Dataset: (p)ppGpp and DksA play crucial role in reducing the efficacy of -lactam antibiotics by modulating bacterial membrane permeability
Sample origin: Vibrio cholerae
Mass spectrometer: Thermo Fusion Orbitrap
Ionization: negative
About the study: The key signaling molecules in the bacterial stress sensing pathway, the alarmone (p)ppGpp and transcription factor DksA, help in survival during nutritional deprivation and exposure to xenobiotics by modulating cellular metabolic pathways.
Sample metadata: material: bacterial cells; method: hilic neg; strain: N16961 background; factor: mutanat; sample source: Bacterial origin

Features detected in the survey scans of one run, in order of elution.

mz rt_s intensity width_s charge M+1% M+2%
191.020 485 9.3e3 43 - - -
392.854 485 7.7e3 71 - - -
370.891 485 7.6e3 358 - - -
312.843 485 7.6e3 41 - - -
490.831 485 7.0e3 60 - - -
330.872 485 6.7e3 46 - - -
375.249 485 5.6e3 58 - - -
508.798 485 5.6e3 101 - - -
111.009 485 5.2e3 96 - - -
630.820 487 7.9e3 53 - - -
378.904 487 5.9e3 204 - - -
572.777 487 5.4e3 46 - - -
354.841 487 4.8e3 32 - - -
254.885 489 2.8e4 211 - - -
270.916 489 1.2e4 179 - - -
246.872 489 7.3e3 170 - - -
232.837 489 7.1e3 85 - - -
326.111 489 5.5e3 170 - - -
632.817 489 4.8e3 44 - - -
412.883 491 7.3e3 60 - - -
334.896 492 1.7e4 227 - - -
387.276 492 7.1e3 174 - - -
374.245 494 2.0e4 145 - - -
232.976 494 1.1e4 112 - - -
159.992 494 7.4e3 19 - - -
134.047 496 3.3e4 16 - - -
328.817 496 1.1e4 186 - - -
107.025 496 7.8e3 18 - - -
290.861 496 7.1e3 62 - - -
392.797 496 6.7e3 89 - - -
132.057 496 5.0e3 51 - - -
129.019 498 7.5e3 60 - - -
584.793 498 5.0e3 14 - - -
147.030 498 4.7e3 145 - - -
157.087 499 3.7e4 177 - - -
352.862 499 2.3e4 491 - - -
318.864 499 9.1e3 85 - - -
346.846 499 6.8e3 174 - - -
388.838 499 6.5e3 62 - - -
514.818 499 5.0e3 58 - - -
376.906 501 2.3e4 498 - - -
452.837 501 8.7e3 230 - - -
322.801 501 5.6e3 73 - - -
158.082 501 5.4e3 122 - - -
336.971 501 5.1e3 12 - - -
131.035 503 7.0e3 315 - - -
180.840 505 1.1e4 23 - - -
408.828 505 9.0e3 262 - - -
376.945 505 6.3e3 119 - - -
306.770 505 4.8e3 34 - - -
131.082 506 2.1e4 23 - - -
116.072 506 2.0e4 681 - - -
115.003 506 1.2e4 115 - - -
170.902 506 1.0e4 149 - - -
135.031 506 6.2e3 23 - - -
149.061 508 1.9e4 679 - - -
312.927 508 5.2e3 44 - - -
242.985 508 4.8e3 44 - - -
112.040 508 4.7e3 32 - - -
134.047 510 3.3e4 16 - - -
241.217 510 1.2e4 207 - - -
257.240 510 6.0e3 96 - - -
85.029 510 5.7e3 200 - - -
172.106 510 5.3e3 122 - - -
243.075 512 2.3e4 14 - - -
227.101 512 1.7e4 12 - - -
219.031 512 1.1e4 12 - - -
203.057 512 9.0e3 11 - - -
378.886 512 6.5e3 142 - - -
135.031 512 6.0e3 25 - - -
246.050 512 5.9e3 14 - - -
130.957 512 5.8e3 78 - - -
274.854 512 5.0e3 9 - - -
404.747 512 4.7e3 50 - - -
432.873 514 1.0e4 213 - - -
185.155 514 6.3e3 128 - - -
177.092 514 5.5e3 261 - - -
88.040 515 1.8e4 727 - - -
178.843 515 1.6e4 161 - - -
450.839 515 1.4e4 344 - - -
71.014 515 8.5e3 108 - - -
173.104 517 4.0e4 14 - - -
588.751 517 5.8e3 58 - - -
227.165 517 5.0e3 32 - - -
550.795 517 4.9e3 62 - - -
502.724 517 4.8e3 60 - - -
128.959 519 7.9e3 133 - - -
158.127 519 5.4e3 16 - - -
180.840 521 1.1e4 35 - - -
572.777 521 5.1e3 25 - - -
134.047 522 3.2e4 25 - - -
384.784 522 5.8e3 90 - - -
271.082 522 5.7e3 9 - - -
473.218 524 1.6e4 197 - - -
330.880 524 9.0e3 113 - - -
435.270 524 7.6e3 112 - - -
526.769 524 7.4e3 126 - - -
141.092 524 5.8e3 142 - - -
158.970 526 3.2e4 71 - - -
194.947 526 1.6e4 161 - - -
530.850 526 6.2e3 135 - - -
510.860 526 5.6e3 128 - - -
127.015 528 6.6e3 119 - - -
540.746 528 5.4e3 41 - - -
191.108 530 6.5e3 152 - - -
474.222 530 5.5e3 110 - - -
574.859 530 5.5e3 14 - - -
132.057 530 5.2e3 21 - - -
339.200 533 6.2e3 154 - - -
622.749 533 5.5e3 101 - - -
205.160 535 7.7e3 209 - - -
134.865 535 6.9e3 23 - - -
136.923 535 6.2e3 64 - - -
135.031 535 6.0e3 9 - - -
312.933 537 4.9e3 78 - - -
526.834 538 5.5e3 50 - - -
270.216 538 5.3e3 191 - - -
428.792 540 9.3e3 161 - - -
194.906 540 6.4e3 23 - - -
486.815 540 5.6e3 62 - - -
670.838 540 5.3e3 92 - - -
279.233 544 6.3e3 53 - - -
124.051 544 4.7e3 21 - - -
330.815 545 1.0e4 376 - - -
164.021 545 5.5e3 237 - - -
113.035 545 5.3e3 92 - - -
161.045 547 1.3e4 727 - - -
87.020 547 6.1e3 83 - - -
140.035 547 5.6e3 108 - - -
187.010 549 4.9e3 76 - - -
133.014 553 4.7e4 19 - - -
404.812 553 6.6e3 83 - - -
114.056 553 5.9e3 179 - - -
113.061 553 5.0e3 112 - - -
135.031 554 6.0e3 11 - - -
117.955 554 5.1e3 177 - - -
125.900 554 5.0e3 19 - - -
180.840 556 7.1e3 12 - - -
326.188 558 6.2e3 69 - - -
514.819 558 5.6e3 25 - - -
180.088 558 5.4e3 182 - - -
484.842 558 5.4e3 48 - - -
566.704 558 4.9e3 18 - - -
114.980 560 1.9e4 533 - - -
428.857 560 6.8e3 227 - - -
298.881 560 5.2e3 32 - - -
90.936 561 6.4e3 232 - - -
588.751 561 6.1e3 211 - - -
375.249 561 5.2e3 87 - - -
426.794 563 8.2e3 262 - - -
96.960 563 5.4e3 179 - - -
127.001 565 4.5e4 21 - - -
158.970 565 3.4e4 124 - - -
352.868 565 5.4e3 140 - - -
410.826 565 5.0e3 207 - - -
312.849 567 7.0e3 135 - - -
157.052 567 5.9e3 43 - - -
506.748 567 5.4e3 85 - - -
123.020 567 5.1e3 69 - - -
280.888 568 8.1e3 165 - - -
416.841 568 7.3e3 117 - - -
136.991 568 6.4e3 333 - - -
492.855 568 5.9e3 120 - - -
112.999 568 5.3e3 172 - - -
157.123 570 3.2e4 119 - - -
115.040 572 3.7e4 41 - - -
143.071 572 3.7e4 71 - - -
180.840 572 8.0e3 12 - - -
162.940 572 6.5e3 71 - - -
304.773 572 5.1e3 23 - - -
406.949 574 5.5e3 18 - - -
271.228 574 4.9e3 21 - - -
382.886 574 4.8e3 19 - - -
143.035 574 4.7e3 30 - - -
201.026 576 3.6e4 198 - - -
157.123 576 3.2e4 85 - - -
502.790 576 5.2e3 50 - - -
180.840 577 6.0e3 9 - - -
127.076 577 5.2e3 145 - - -
486.815 577 4.8e3 32 - - -
648.791 579 6.4e3 21 - - -
154.947 579 5.1e3 261 - - -
134.944 579 5.0e3 19 - - -
279.233 581 5.8e3 236 - - -
346.928 583 5.5e3 163 - - -
166.994 583 5.0e3 30 - - -
99.009 586 9.4e3 76 - - -
264.914 586 4.7e3 101 - - -
474.883 588 1.2e4 468 - - -
466.870 588 1.2e4 170 - - -
306.835 588 6.3e3 138 - - -
134.036 590 6.1e3 80 - - -
320.804 590 5.5e3 34 - - -
257.240 590 5.2e3 12 - - -
127.001 592 3.8e4 12 - - -
225.186 592 8.0e3 253 - - -
135.031 592 6.5e3 48 - - -
372.831 592 5.2e3 7 - - -
325.184 593 2.5e4 342 - - -
290.861 593 5.0e3 16 - - -
